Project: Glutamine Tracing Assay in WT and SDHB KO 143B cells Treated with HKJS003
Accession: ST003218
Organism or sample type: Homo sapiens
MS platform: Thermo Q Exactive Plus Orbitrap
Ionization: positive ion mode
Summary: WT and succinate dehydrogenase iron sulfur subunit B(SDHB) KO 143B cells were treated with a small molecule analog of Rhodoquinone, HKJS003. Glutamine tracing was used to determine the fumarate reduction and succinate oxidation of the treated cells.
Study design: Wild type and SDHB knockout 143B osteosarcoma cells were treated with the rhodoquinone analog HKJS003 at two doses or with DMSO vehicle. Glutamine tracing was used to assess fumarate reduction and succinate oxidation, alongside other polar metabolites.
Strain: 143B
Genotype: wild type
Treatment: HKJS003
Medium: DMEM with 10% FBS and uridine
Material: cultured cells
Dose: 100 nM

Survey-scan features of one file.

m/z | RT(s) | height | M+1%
233.655 | 689 | 4.5e4 | -
135.081 | 689 | 3.5e4 | -
108.058 | 689 | 2.9e4 | -
379.047 | 690 | 1.2e5 | -
279.102 | 690 | 3.5e4 | -
399.145 | 690 | 3.2e4 | -
130.164 | 690 | 2.9e4 | -
180.045 | 690 | 2.8e4 | -
148.087 | 690 | 2.8e4 | -
383.218 | 690 | 2.7e4 | -
183.138 | 690 | 2.5e4 | -
340.063 | 691 | 1.4e5 | -
118.091 | 691 | 4.7e4 | -
183.102 | 691 | 4.0e4 | -
138.066 | 691 | 3.3e4 | -
222.149 | 691 | 3.1e4 | -
429.279 | 691 | 2.8e4 | -
117.111 | 691 | 2.7e4 | -
374.031 | 693 | 6.8e4 | -
362.045 | 693 | 3.6e4 | -
239.201 | 693 | 2.6e4 | -
401.030 | 693 | 2.6e4 | -
74.095 | 694 | 1.5e5 | -
346.077 | 694 | 1.0e5 | -
424.102 | 694 | 8.5e4 | -
91.055 | 694 | 6.8e4 | -
411.020 | 694 | 4.0e4 | -
160.133 | 694 | 3.8e4 | -
87.045 | 694 | 3.3e4 | -
200.013 | 694 | 3.2e4 | -
74.077 | 694 | 2.8e4 | -
168.978 | 694 | 2.5e4 | -
399.034 | 696 | 1.4e5 | -
340.285 | 696 | 8.9e4 | -
708.511 | 696 | 5.4e4 | -
380.045 | 696 | 4.7e4 | -
214.647 | 696 | 4.5e4 | -
341.060 | 696 | 4.4e4 | -
130.155 | 696 | 4.2e4 | -
105.070 | 696 | 3.9e4 | -
